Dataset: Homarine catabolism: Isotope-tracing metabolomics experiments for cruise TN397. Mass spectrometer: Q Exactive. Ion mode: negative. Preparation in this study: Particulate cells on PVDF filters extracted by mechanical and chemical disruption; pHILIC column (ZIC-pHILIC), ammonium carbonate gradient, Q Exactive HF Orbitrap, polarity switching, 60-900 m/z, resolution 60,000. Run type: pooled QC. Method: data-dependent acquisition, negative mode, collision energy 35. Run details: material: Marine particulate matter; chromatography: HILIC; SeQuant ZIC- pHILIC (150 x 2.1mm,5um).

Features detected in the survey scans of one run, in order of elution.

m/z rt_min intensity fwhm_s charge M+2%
101.9821 0.06 1.9e5 3 - -
87.0440 0.07 5.5e5 118 - -
125.0234 0.07 2.9e5 2 - -
101.0596 0.07 2.9e5 3 - -
87.0188 0.07 5.8e5 2 - -
110.0236 0.07 5.6e5 2 - -
96.0556 0.07 5.4e5 3 - -
89.9797 0.07 4.9e5 1 - -
101.0232 0.07 4.8e5 2 - -
127.0139 0.07 4.7e5 2 - -
139.0139 0.07 4.7e5 1 - -
126.0186 0.07 4.7e5 2 - -
112.0029 0.07 4.5e5 2 - -
128.0343 0.07 4.4e5 2 - -
96.9763 0.07 4.3e5 2 - -
112.0393 0.07 4.1e5 2 - -
129.0295 0.07 4.1e5 2 - -
102.0185 0.07 4.1e5 2 - -
120.0192 0.07 4.0e5 3 - -
115.0138 0.07 3.7e5 2 - -
99.0076 0.07 3.7e5 2 - -
101.0345 0.07 3.6e5 3 - -
127.0502 0.07 3.6e5 2 - -
115.0390 0.07 3.6e5 3 - -
103.0138 0.07 3.6e5 1 - -
84.0191 0.07 3.4e5 2 - -
127.9978 0.07 3.4e5 3 - -
190.9182 0.07 3.4e5 1 - -
112.0141 0.07 3.1e5 3 - -
141.0296 0.07 3.0e5 2 - -
116.0342 0.07 2.4e5 3 - -
137.0234 0.07 2.1e5 3 - -
100.9981 0.07 1.9e5 1 - -
89.0233 0.07 1.8e5 6 - -
124.0029 0.07 1.8e5 2 - -
129.0184 0.07 1.7e5 2 - -
142.0500 0.07 1.6e5 1 - -
127.0026 0.07 1.6e5 2 - -
140.0343 0.07 1.6e5 2 - -
142.0250 0.07 1.5e5 2 - -
129.0547 0.07 1.5e5 4 - -
89.0344 0.07 1.4e5 1 - -
124.0393 0.07 1.4e5 3 - -
109.9409 0.07 1.3e5 2 - -
121.0033 0.07 1.3e5 3 - -
154.0250 0.07 1.2e5 3 - -
141.0184 0.07 1.1e5 2 - -
128.0091 0.07 1.1e5 3 - -
165.0409 0.07 1.1e5 3 - -
139.9980 0.07 1.0e5 2 - -
126.0550 0.07 1.0e5 3 - -
159.8931 0.08 6.1e5 2 - -
111.0553 0.08 5.6e5 4 - -
94.0287 0.08 5.2e5 3 - -
123.0189 0.08 4.8e5 3 - -
140.0456 0.08 4.6e5 2 - -
138.0299 0.08 4.4e5 2 - -
164.8947 0.08 4.1e5 2 - -
135.0190 0.08 2.7e5 2 - -
126.0298 0.08 2.6e5 2 - -
135.0302 0.08 2.3e5 3 - -
178.0615 0.08 2.2e5 2 - -
155.0454 0.08 2.1e5 2 - -
154.0614 0.08 2.0e5 2 - -
84.0443 0.08 2.0e5 3 - -
141.9837 0.08 1.5e5 2 - -
205.0727 0.08 1.5e5 2 - -
132.0193 0.08 1.5e5 2 - -
123.0301 0.08 1.4e5 2 - -
159.0303 0.08 1.2e5 2 - -
112.0505 0.08 1.1e5 3 - -
158.0351 0.08 1.1e5 2 - -
108.0443 0.08 9.8e4 4 - -
141.0660 0.08 9.1e4 3 - -
124.0505 0.09 6.1e5 3 - -
123.0553 0.09 5.7e5 4 - -
163.0617 0.09 5.5e5 3 - -
156.8940 0.09 5.5e5 2 - -
131.0354 0.09 5.4e5 3 - -
150.0664 0.09 5.4e5 3 - -
118.0400 0.09 4.3e5 3 - -
175.0618 0.09 4.1e5 3 - -
161.0460 0.09 3.7e5 3 - -
116.0243 0.09 3.5e5 3 - -
162.0665 0.09 3.1e5 3 - -
160.0508 0.09 3.0e5 3 - -
89.0133 0.09 3.0e5 4 - -
159.0668 0.09 2.9e5 3 - -
187.0618 0.09 2.3e5 3 - -
138.0663 0.09 2.2e5 3 - -
79.0290 0.09 2.1e5 3 - -
104.0243 0.09 2.1e5 3 - -
189.0776 0.09 2.0e5 3 - -
173.0461 0.09 1.9e5 3 - -
177.0775 0.09 1.8e5 3 - -
202.0729 0.09 1.5e5 3 - -
151.0616 0.09 1.4e5 3 - -
147.0302 0.09 1.4e5 3 - -
201.0777 0.09 1.2e5 2 - -
80.0004 0.09 1.2e5 2 - -
167.0567 0.09 1.1e5 3 - -
156.9423 0.09 9.5e4 4 - -
152.9168 0.10 5.3e5 4 - -
138.9368 0.10 2.2e5 3 - -
140.9646 0.10 1.4e5 3 - -
165.0774 0.10 1.0e5 7 - -
216.8967 0.12 2.7e5 5 - -
123.9010 0.12 1.3e5 4 - -
176.9319 0.12 1.1e5 5 - -
196.9228 0.12 4.3e5 4 - -
100.9844 0.12 3.0e5 17 - -
337.9063 0.12 2.0e5 3 - -
314.8647 0.12 1.3e5 5 - -
232.8742 0.12 1.1e5 5 - -
97.0101 0.13 3.5e5 4 - -
61.9614 0.13 3.3e5 3 - -
96.7129 0.13 1.8e5 3 - -
339.9041 0.13 9.4e4 3 - -
114.9352 0.14 4.5e5 6 - -
116.9334 0.14 2.3e5 8 - -
62.1133 0.14 1.1e5 4 - -
61.8612 0.14 1.0e5 3 - -
74.9926 0.14 3.3e5 5 - -
97.2061 0.14 2.0e5 6 - -
314.8771 0.14 1.6e5 10 - -
124.9540 0.15 2.1e5 7 - -
154.9179 0.15 1.1e5 10 - -
336.8592 0.16 1.3e5 8 - -
238.8913 0.16 1.0e5 11 - -
147.0667 0.16 3.5e5 3 - -
61.0019 0.16 2.4e5 2 - -
134.0714 0.16 2.2e5 3 - -
149.0460 0.16 2.1e5 2 - -
172.0622 0.16 1.9e5 3 - -
144.0558 0.16 1.7e5 4 - -
161.0825 0.16 1.7e5 1 - -
107.0370 0.16 1.6e5 3 - -
104.0243 0.16 1.5e5 3 - -
120.9368 0.16 1.2e5 9 - -
94.0399 0.16 1.1e5 6 - -
213.0891 0.16 1.1e5 7 - -
137.0460 0.16 1.0e5 3 - -
80.0242 0.16 9.6e4 3 - -
174.0778 0.16 9.1e4 5 - -
79.9561 0.17 3.7e5 64 - -
218.9050 0.17 1.3e5 10 - -
158.9338 0.17 1.7e5 21 - -
61.0006 0.18 4.7e5 23 - -
96.9773 0.19 1.6e5 9 - -
61.0358 0.19 1.4e5 8 - -
61.1151 0.20 2.5e5 1 - -
154.0866 0.21 1.0e5 5 - -
96.9419 0.21 1.9e5 7 - -
80.0106 0.21 1.3e5 11 - -
249.9702 0.22 1.8e5 19 - -
122.0349 0.22 2.2e5 2 - -
122.0349 0.24 2.2e5 3 - -
96.7125 0.24 9.4e4 1 - -
114.9352 0.24 3.6e5 10 - -
96.9407 0.24 1.7e5 5 - -
156.8940 0.25 1.6e5 20 - -
61.0367 0.25 1.0e5 2 - -
96.7128 0.26 1.1e5 1 - -
74.9926 0.27 2.0e5 4 - -
256.2364 0.27 1.2e5 46 - -
116.0244 0.28 1.8e5 5 - -
61.9613 0.28 1.7e5 5 - -
109.9409 0.29 1.0e5 91 - -
61.0174 0.30 5.2e5 2 - -
96.9086 0.30 4.1e5 3 - -
97.0102 0.30 2.0e5 3 - -
88.0393 0.30 4.0e5 27 - -
74.9925 0.30 1.8e5 1 - -
96.9091 0.31 4.0e5 1 - -
96.7127 0.31 1.5e5 2 - -
97.0085 0.32 3.3e5 5 - -
61.1151 0.34 3.4e5 2 - -
96.7128 0.34 1.6e5 4 - -
97.2061 0.34 1.6e5 4 - -
99.0188 0.36 2.6e5 32 - -
80.0106 0.38 1.1e5 25 - -
96.9095 0.38 1.8e5 2 - -
74.9926 0.41 2.1e5 7 - -
97.9631 0.41 1.5e5 49 - -
114.9352 0.41 2.7e5 4 - -
284.2678 0.41 1.1e5 4 - -
61.0166 0.42 5.4e5 2 - -
96.9423 0.42 9.9e4 6 - -
131.0354 0.43 5.7e5 2 - -
133.0510 0.43 5.2e5 4 1 -
130.0401 0.43 5.1e5 4 - -
134.0350 0.43 4.3e5 2 - -
150.0664 0.43 3.3e5 4 - -
90.0086 0.43 3.2e5 3 - -
157.0512 0.43 3.1e5 3 - -
171.0670 0.43 2.8e5 4 - -
116.0244 0.43 2.2e5 2 - -
186.0780 0.43 2.1e5 4 - -
146.0715 0.43 2.1e5 2 - -
135.0667 0.43 1.9e5 2 - -
177.0776 0.43 1.9e5 2 - -
173.0825 0.43 1.8e5 2 - -
144.0558 0.43 1.8e5 4 - -
162.0777 0.43 1.4e5 2 - -
119.0604 0.43 1.3e5 2 - -
198.0781 0.43 1.2e5 2 - -
190.0729 0.43 1.0e5 2 - -
148.0620 0.43 1.0e5 1 - -
160.0509 0.43 1.0e5 2 - -
122.0713 0.43 9.5e4 2 - -
173.0460 0.43 9.2e4 1 - -
61.0174 0.43 5.2e5 3 - -
97.0101 0.43 2.3e5 4 - -
161.0825 0.43 1.3e5 5 - -
96.9084 0.45 4.2e5 2 - -
97.0085 0.45 3.0e5 2 - -
61.0021 0.47 2.3e5 2 - -
61.1152 0.48 2.0e5 4 - -
111.0553 0.48 6.2e5 9 - -
122.0349 0.48 5.5e5 3 - -
95.0240 0.48 5.2e5 3 - -
108.0556 0.48 4.2e5 3 - -
138.0663 0.48 4.1e5 2 - -
65.9973 0.48 3.4e5 3 - -
108.0192 0.48 2.9e5 3 - -
149.0460 0.48 2.6e5 3 - -
162.0665 0.48 2.6e5 7 - -
175.0618 0.48 2.5e5 3 - -
121.0397 0.48 2.4e5 7 - -
84.0191 0.48 2.1e5 2 - -
112.0506 0.48 1.8e5 1 - -
84.0272 0.48 1.7e5 2 - -
98.0348 0.48 1.6e5 3 - -
174.0779 0.48 1.6e5 2 - -
160.0622 0.48 1.6e5 1 - -
94.0399 0.48 1.5e5 3 - -
161.0460 0.48 1.5e5 3 - -
152.0457 0.48 1.4e5 1 - -
148.0620 0.48 1.4e5 3 - -
110.0430 0.48 1.3e5 7 - -
139.0504 0.48 1.1e5 2 - -
135.0302 0.48 1.1e5 3 - -
216.0889 0.48 1.1e5 4 - -
164.0458 0.48 1.0e5 3 - -
80.0242 0.48 9.7e4 3 - -
76.0028 0.48 9.7e4 3 - -
109.0509 0.48 9.3e4 3 - -
174.0667 0.48 9.2e4 2 - -
188.0935 0.48 9.0e4 3 - -
97.0087 0.51 3.8e5 2 - -
205.1594 0.52 1.2e5 52 - -
96.9085 0.52 3.7e5 3 - -
96.9773 0.53 9.9e4 2 - -
61.0014 0.57 2.4e5 3 - -
89.0134 0.57 1.9e5 13 - -
61.9981 0.57 1.0e5 17 - -
82.0286 0.60 5.3e5 14 - -
134.0714 0.60 2.5e5 1 - -
114.9352 0.60 2.5e5 24 - -
161.0460 0.60 1.6e5 1 - -
135.0554 0.60 1.3e5 3 - -
108.0386 0.60 1.2e5 3 - -
151.0617 0.60 1.1e5 1 - -
93.0448 0.60 9.4e4 1 - -
185.0826 0.60 9.1e4 2 - -
96.9086 0.63 5.6e5 1 - -
96.9421 0.64 1.4e5 5 - -
96.7124 0.64 1.3e5 3 - -
248.7672 0.64 9.1e4 3 - -
80.9640 0.64 5.4e5 3 - -
97.0098 0.64 4.1e5 1 - -
176.9969 0.64 9.1e4 3 - -
74.9926 0.65 2.3e5 22 - -
96.9763 0.65 2.2e5 11 - -
61.0019 0.66 2.5e5 2 - -
96.9080 0.67 5.3e5 1 - -
97.0088 0.68 5.7e5 2 - -
249.1790 0.68 9.1e4 2 - -
61.1152 0.68 2.6e5 6 - -
97.2061 0.68 1.5e5 2 - -
96.7122 0.68 1.4e5 3 - -
61.0358 0.70 1.1e5 3 - -
122.0349 0.71 5.0e5 3 - -
134.0714 0.71 2.8e5 2 - -
135.0666 0.71 2.7e5 2 - -
112.0506 0.71 2.7e5 2 - -
108.0192 0.71 2.3e5 4 - -
121.0397 0.71 1.8e5 2 - -
148.0620 0.71 1.8e5 2 - -
160.0621 0.71 1.7e5 3 - -
123.0666 0.71 1.6e5 3 - -
189.0776 0.71 1.5e5 3 - -
92.0323 0.71 1.5e5 1 - -
84.0272 0.71 1.5e5 1 - -
94.0399 0.71 1.5e5 2 - -
202.0731 0.71 1.3e5 1 - -
146.0351 0.71 1.3e5 3 - -
94.0035 0.71 1.3e5 1 - -
80.0242 0.71 1.2e5 2 - -
137.0460 0.71 1.2e5 2 - -
184.0622 0.71 1.1e5 3 - -
146.0463 0.71 1.0e5 2 - -
158.0464 0.71 1.0e5 4 - -
140.0456 0.71 1.0e5 1 - -
133.0398 0.71 9.7e4 3 - -
151.0617 0.71 9.4e4 2 - -
213.0890 0.71 9.3e4 2 - -
149.0824 0.71 9.2e4 2 - -
200.0937 0.71 9.2e4 4 - -
190.0729 0.71 9.1e4 3 - -
96.9775 0.72 1.2e5 9 - -
116.9275 0.73 1.8e5 35 - -
96.9410 0.73 1.7e5 12 - -
61.0016 0.74 1.2e5 2 - -
80.9640 0.75 5.6e5 60 - -
97.0102 0.75 2.3e5 2 - -
107.0433 0.76 5.5e5 3 1 -
102.0550 0.78 1.7e5 106 - -
61.0015 0.81 2.3e5 3 - -
255.2331 0.81 5.8e5 396 - -
283.2645 0.81 3.9e5 137 - -
61.1152 0.82 3.0e5 2 - -
97.2062 0.82 1.7e5 2 - -
96.9412 0.82 1.7e5 12 - -
96.7125 0.82 1.5e5 2 - -
61.9981 0.82 1.0e5 7 - -
149.0460 0.82 1.6e5 7 - -
61.0365 0.83 1.1e5 2 - -
61.0174 0.84 6.0e5 1 - -
97.0101 0.84 2.6e5 2 - -
74.9926 0.84 2.0e5 27 - -
96.9085 0.84 5.2e5 2 - -
248.7659 0.84 1.0e5 3 - -
82.0286 0.85 3.7e5 6 - -
97.0085 0.85 3.6e5 2 - -
119.0240 0.85 1.8e5 1 - -
119.0604 0.85 1.6e5 10 - -
123.0666 0.85 1.5e5 1 - -
161.0461 0.85 1.3e5 3 - -
148.0620 0.85 1.2e5 4 - -
158.0464 0.85 1.2e5 4 - -
133.0398 0.85 1.2e5 3 - -
146.0351 0.85 1.1e5 7 - -
187.0619 0.85 9.2e4 3 - -
61.0358 0.85 1.1e5 4 - -
96.7129 0.86 9.1e4 3 - -
61.0170 0.86 4.8e5 1 - -
123.0553 0.89 4.3e5 33 1 -
134.0714 0.89 1.7e5 4 - -
174.0779 0.89 1.2e5 2 - -
108.0192 0.89 2.1e5 7 - -
125.0346 0.89 1.0e5 10 - -
82.0286 0.91 4.5e5 11 - -
76.9868 0.91 2.9e5 2 - -
96.9768 0.91 1.8e5 1 - -
96.9084 0.91 3.7e5 2 - -
97.0087 0.92 3.0e5 2 - -
133.0398 0.94 1.0e5 4 - -
96.9085 0.94 2.9e5 1 - -
76.9868 0.95 3.1e5 2 - -
66.0085 0.99 4.8e5 1 - -
97.0102 0.99 1.9e5 1 - -
61.1152 1.00 2.6e5 3 - -
97.2061 1.00 1.5e5 3 - -
97.0087 1.00 3.8e5 2 - -
96.9100 1.00 1.4e5 1 - -
96.9411 1.02 1.4e5 10 - -
61.0015 1.03 1.4e5 2 - -
61.0366 1.05 9.4e4 2 - -
96.9093 1.06 1.2e5 1 - -
81.0446 1.06 4.8e5 1 - -
96.7125 1.08 1.3e5 2 - -
81.0446 1.09 5.3e5 2 - -
61.1151 1.09 2.6e5 2 - -
97.2060 1.09 1.3e5 2 - -
97.9583 1.10 5.5e5 34 - -
96.9086 1.10 5.0e5 1 - -
248.7671 1.10 9.2e4 2 - -
88.0393 1.10 1.5e5 29 - -
97.0098 1.11 2.6e5 3 - -
96.9091 1.12 2.7e5 3 - -
96.9415 1.13 1.4e5 8 - -
61.1150 1.16 2.0e5 2 - -
61.0026 1.16 1.1e5 1 - -
96.7128 1.16 1.1e5 2 - -
97.0098 1.17 2.0e5 2 - -
61.0172 1.17 4.8e5 2 - -
79.0290 1.18 9.2e4 5 - -
96.7127 1.18 9.1e4 4 - -
82.9530 1.19 6.1e5 1 - -
123.0666 1.19 1.2e5 3 - -
61.1151 1.20 1.9e5 4 - -
93.0083 1.21 2.5e5 2 - -
96.9088 1.22 4.6e5 1 - -
97.0082 1.22 2.8e5 1 - -
97.0100 1.22 1.9e5 3 - -
248.7670 1.22 9.3e4 1 - -
61.0174 1.23 4.6e5 3 - -
82.9530 1.23 5.9e5 3 - -
96.9411 1.24 1.2e5 3 - -
